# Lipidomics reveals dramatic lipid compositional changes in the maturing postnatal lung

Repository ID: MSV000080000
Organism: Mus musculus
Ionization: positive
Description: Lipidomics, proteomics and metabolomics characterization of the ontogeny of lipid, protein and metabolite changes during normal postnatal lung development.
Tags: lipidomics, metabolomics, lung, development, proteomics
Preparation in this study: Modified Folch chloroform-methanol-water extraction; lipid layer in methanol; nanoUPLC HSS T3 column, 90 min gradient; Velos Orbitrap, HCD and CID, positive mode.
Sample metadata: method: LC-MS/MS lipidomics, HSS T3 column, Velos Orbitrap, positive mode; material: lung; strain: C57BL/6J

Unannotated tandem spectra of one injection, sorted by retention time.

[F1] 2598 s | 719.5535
strong (>30%): 184.0513 185.0155
medium (5-30%): 185.9963 701.5532

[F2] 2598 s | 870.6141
strong (>30%): 100.1114 184.0717
medium (5-30%): 313.2712
weak (<5%): 95.0850 124.9988 599.4999

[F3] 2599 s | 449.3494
strong (>30%): 141.0653 309.1455 313.2199
medium (5-30%): 85.1127 99.1188 100.0881 142.0779 143.1261 154.9652 289.1950 290.1569 291.1042 307.2866 308.1607 314.1901 431.2947

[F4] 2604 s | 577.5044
strong (>30%): 239.1908 240.1935 263.2862 264.2310 265.1999 319.3574 320.2404 321.2660 503.5308
medium (5-30%): 123.0843 135.1174 149.1492 161.1349 163.0948 164.0756 175.1095 176.1967 177.1220 178.1011 222.2479 238.1907 241.2192 245.1831 246.3103 266.2640 502.6123 521.6469 559.4579

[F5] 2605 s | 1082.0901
strong (>30%): 601.0552 1064.9763
medium (5-30%): 573.0720
weak (<5%): 1063.5660

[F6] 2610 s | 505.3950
strong (>30%): 460.2258 487.4435 489.1200
medium (5-30%): 147.0884 155.1623 175.0561 177.9005 193.0805 257.3006 297.1132 348.1257 364.4014 369.3483 375.3110 404.4543 407.3849 411.4737 428.2154 445.3341 447.3497
weak (<5%): 249.1671 489.9752

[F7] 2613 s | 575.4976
strong (>30%): 239.2093 263.1931 319.2336
medium (5-30%): 135.1117 137.1207 147.0914 149.0894 151.1873 161.1231 163.1187 175.1230 177.1676 189.1252 191.1678 221.1413 235.1344 237.2590 245.2601 265.2094 301.3502 313.3055 501.5108 519.6028
weak (<5%): 123.0628 165.1496 249.1743 297.3185 335.4096

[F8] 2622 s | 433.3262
strong (>30%): 127.0858 141.0358 148.9351 275.0599 289.0646
medium (5-30%): 85.0977 293.0778 307.1909 320.8633 322.8554 415.3977

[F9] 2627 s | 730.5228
strong (>30%): 183.9869
medium (5-30%): 184.9728 185.9581
weak (<5%): 338.2134 712.5577

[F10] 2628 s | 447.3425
strong (>30%): 141.0803 289.0459 307.1501
medium (5-30%): 85.1179 99.0752
weak (<5%): 83.1094 148.9943

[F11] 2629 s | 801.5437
strong (>30%): 219.1293 784.6053
medium (5-30%): 184.0327 203.1658 728.3875 783.6846
weak (<5%): 219.9403 560.2777 629.6260

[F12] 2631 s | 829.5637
strong (>30%): 184.0718 219.1721
medium (5-30%): 185.0756 328.1739 432.6568 507.3412 590.2842 615.1356
weak (<5%): 144.9686 169.8106 170.8420 261.1796 389.9123

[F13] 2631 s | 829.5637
strong (>30%): 184.0494 219.1825 599.4938
medium (5-30%): 203.1322 231.0354 363.2005 560.0880 575.5881 600.5345 657.8368 675.6169 728.4540 769.5430 770.3789 771.4902 784.0699 811.8351
weak (<5%): 185.1326 352.2723 504.1776 517.3495 564.4490 651.4973 785.5862

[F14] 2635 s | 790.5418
strong (>30%): 184.0060 496.2936 605.5573 772.5157
medium (5-30%): 478.3821 575.5739 601.6259 649.5543 773.5388
weak (<5%): 185.0239 365.3350

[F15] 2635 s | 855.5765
strong (>30%): 184.0719
medium (5-30%): 124.9990 185.0754 186.0763
weak (<5%): 600.4868 625.4813

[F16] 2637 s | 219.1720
strong (>30%): 145.1619 201.0999 202.0905
medium (5-30%): 101.1235 102.1036 140.0678 143.1832 144.1790 159.0696 161.1225 162.2102 163.1795 175.1772 177.0679 203.1407
weak (<5%): 84.1058 86.0825 146.0222 151.0152

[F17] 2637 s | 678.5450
strong (>30%): 184.0719
medium (5-30%): 185.0754 186.0762

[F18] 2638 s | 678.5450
strong (>30%): 183.9989 184.9744
medium (5-30%): 186.0109 660.5548
weak (<5%): 186.9759

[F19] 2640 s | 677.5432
strong (>30%): 184.0719
medium (5-30%): 185.0754 186.0762

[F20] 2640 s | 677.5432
strong (>30%): 184.0060 184.9985
medium (5-30%): 186.0247 659.5142

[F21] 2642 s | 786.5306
strong (>30%): 183.9802 601.5310
medium (5-30%): 600.5345 614.5012
weak (<5%): 599.5138

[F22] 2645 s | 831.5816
strong (>30%): 219.1118 220.0784
medium (5-30%): 184.0668 185.0917 203.1466 221.0263 600.5082 646.5828 690.5616 771.5444 786.6240 813.5709
weak (<5%): 365.7485 561.1952 577.6732 585.4010 593.2444 599.4980 601.5458 757.3538 772.5782

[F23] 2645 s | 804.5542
strong (>30%): 183.9997 219.1058 220.0923 221.1027 786.5798 787.4968
medium (5-30%): 185.0138 203.2323 204.1426 222.1034 575.5917 619.5778 632.5400 730.4342 731.4924 745.5057
weak (<5%): 186.1253 523.3755 618.5231 744.6670

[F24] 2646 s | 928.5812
strong (>30%): 734.5735
medium (5-30%): 331.2235 364.1666 446.1880 451.3511 484.4345 575.5604 599.5074 609.7055 623.3842 625.4724 626.7169 627.7196 629.6146 646.4089 650.5336 651.5671 668.6202 674.2091 698.1995 791.6091 829.4460 870.7214 893.1617 893.8066 909.8806 910.5978 911.7284

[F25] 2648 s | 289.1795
strong (>30%): 247.1407 271.2887
medium (5-30%): 139.0891 163.1648 204.0265 215.1657 217.2092 219.1894 227.2648 228.2151 230.2655 231.1699 232.1462 243.2514 253.3089 261.1985 272.2558
weak (<5%): 80.8943 174.9452 205.2129 214.0886 216.1129 233.2279 245.2479 262.2915 270.2770

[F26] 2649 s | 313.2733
strong (>30%): 95.0635 109.1250 239.1736 257.1974 295.1566 313.2687
medium (5-30%): 85.1128 123.1377 125.1394 137.0745 139.1124 151.0459 201.1287 205.0685 237.2670 253.1892 258.1391
weak (<5%): 69.0996 91.0891 121.1148 149.0583 159.1441 173.1100 183.2203 213.1957 219.2157 254.1953 277.2206

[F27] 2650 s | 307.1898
strong (>30%): 148.9693 166.9807 235.1717 250.1399
medium (5-30%): 85.1073 99.1183 138.0868 141.1033 155.1743 178.1773 210.1365 250.8361 289.1187 290.2899
weak (<5%): 153.0876 247.1242

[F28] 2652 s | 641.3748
strong (>30%): 194.9908 281.0049 282.0353 297.1454 298.0272 355.1015 356.0406 372.1298 596.1798 623.4019
medium (5-30%): 299.0279 300.0906 311.2694 341.4207 371.1389 374.0879 578.3577 595.1540 624.4418
weak (<5%): 184.0828 285.1445 293.3207 313.2850 363.3780 373.1816 469.3859 511.6908 583.0002

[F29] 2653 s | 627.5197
strong (>30%): 145.0629 159.1217 171.0779 186.1444 199.0841 201.0810 239.2092 240.2426 313.3605 314.2442 315.3069 339.2852 340.2604 341.2444 370.2364 371.3206
medium (5-30%): 131.0053 144.1333 157.0631 161.1322 173.0895 185.1345 200.1858 202.1277 213.1316 214.1856 228.2179 369.2120

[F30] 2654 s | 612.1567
strong (>30%): 223.0617 281.0488 299.0591 355.0671
medium (5-30%): 225.0408 285.0075 297.0778 357.0639
weak (<5%): 149.0429 475.0065

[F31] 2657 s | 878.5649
strong (>30%): 184.0295 575.6041 860.5345
medium (5-30%): 313.2691 360.1442 496.3529 576.5134 578.6250 579.7106 599.5496 604.6479 617.7316 618.6523 631.4515 664.5325 693.6227 706.7893 718.4601 765.8956 791.4897 818.7257 819.5315 820.5492 822.7463 843.5338 846.7319 848.6898 861.5172

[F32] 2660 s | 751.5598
strong (>30%): 496.3348 497.3502
medium (5-30%): 183.9914 478.4016 479.3249 733.6570
weak (<5%): 692.4910

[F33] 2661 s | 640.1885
strong (>30%): 281.0041 297.0216 355.0505 371.0685 595.0244
medium (5-30%): 299.0056 373.0464 515.5079 516.6117 577.2353 622.4556
weak (<5%): 514.6189 621.5267

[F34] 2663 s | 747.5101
strong (>30%): 575.6364
medium (5-30%): 184.0421 729.5897
weak (<5%): 337.2491 618.9717 625.5775

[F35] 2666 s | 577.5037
strong (>30%): 239.1776 240.1732 263.2469 264.1823 265.2693 319.2764 320.2126 321.2347 503.5323
medium (5-30%): 123.0674 135.1046 136.0728 147.1309 148.1328 149.1009 161.1287 164.1979 165.1258 175.1554 177.1686 189.0513 222.1096 241.1838 245.2664 246.1843 247.2711 302.2346 521.6042

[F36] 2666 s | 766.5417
strong (>30%): 183.9576 549.5226 625.5282
medium (5-30%): 365.2821 382.2012 385.3267 388.2964 401.1633 403.3753 512.3745 748.5760 749.5240
weak (<5%): 313.2668 366.2684 406.3382 577.4904 623.4754 624.6086 692.4331 708.6869 722.5439 734.4142

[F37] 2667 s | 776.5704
strong (>30%): 184.0157 504.3698 522.3322
medium (5-30%): 758.5491
weak (<5%): 635.5432

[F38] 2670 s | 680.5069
strong (>30%): 184.0719
medium (5-30%): 185.0755 186.0762
weak (<5%): 124.9990

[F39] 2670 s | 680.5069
strong (>30%): 184.0028 184.9721
medium (5-30%): 185.9777

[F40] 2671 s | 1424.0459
strong (>30%): 496.5009 497.5582 676.6286 678.5662 748.6649 750.6862 933.8042 934.6472
medium (5-30%): 478.5164 492.3179 677.7703 680.5143 689.7052 690.5188 692.7854 722.5371 724.6578 734.5612 735.8033 751.5048 762.6261 765.5126 802.6013 859.7460 933.0983 964.4497 1173.9457 1237.9971

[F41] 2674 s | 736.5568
strong (>30%): 183.9753 595.4825 678.5222
medium (5-30%): 184.9654 186.0667 551.5836 718.5690
weak (<5%): 564.4156 577.5286

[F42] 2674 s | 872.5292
strong (>30%): 625.5221 678.5061
medium (5-30%): 184.0090 687.7141

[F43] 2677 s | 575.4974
strong (>30%): 239.2341 263.1958 319.2401
medium (5-30%): 121.1316 123.0733 133.0407 135.0942 137.1347 147.0348 149.1165 151.1255 161.1194 163.1614 175.0953 177.1985 189.1277 221.2416 235.1004 245.2439 249.2384 297.3123 301.2074 313.3676 320.2246 335.2972 501.4660 519.5353
weak (<5%): 193.1395

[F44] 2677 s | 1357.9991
strong (>30%): 678.5411 679.5190 680.4999
medium (5-30%): 692.5138 693.5222 694.5901 862.6517
weak (<5%): 861.5923 863.6134 1298.9381

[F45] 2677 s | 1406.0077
strong (>30%): 678.5460 728.5593
medium (5-30%): 692.5289 742.5595 911.5946 1346.9769
weak (<5%): 679.4873 727.6420 729.2992 861.6511

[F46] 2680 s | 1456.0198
strong (>30%): 678.5155 778.5594
medium (5-30%): 692.6115 728.6609 792.5583 961.5322 1397.0537
weak (<5%): 861.5890

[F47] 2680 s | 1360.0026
strong (>30%): 184.0718
medium (5-30%): 185.0754 186.0761
weak (<5%): 124.9990

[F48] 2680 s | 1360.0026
strong (>30%): 678.5479 679.5097 680.5063 681.4886
medium (5-30%): 682.4875 693.6035 694.5076 695.5155 863.6825 864.6688 1300.8940
weak (<5%): 692.5061 862.6787 1300.0387

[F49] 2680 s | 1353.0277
strong (>30%): 675.5751 678.5154 861.5784
medium (5-30%): 692.5471

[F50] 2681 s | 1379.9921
strong (>30%): 678.4860 702.5237
medium (5-30%): 692.5349 700.5090 701.5218 716.5778 885.6925 1320.9135
weak (<5%): 861.6420

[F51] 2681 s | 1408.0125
strong (>30%): 678.5466 679.5063 680.5426 728.5645 729.5422 730.5452
medium (5-30%): 693.4739 694.6006 742.6033 743.6008 744.5973 912.6393 913.6798 1349.0400
weak (<5%): 692.6696 862.7244
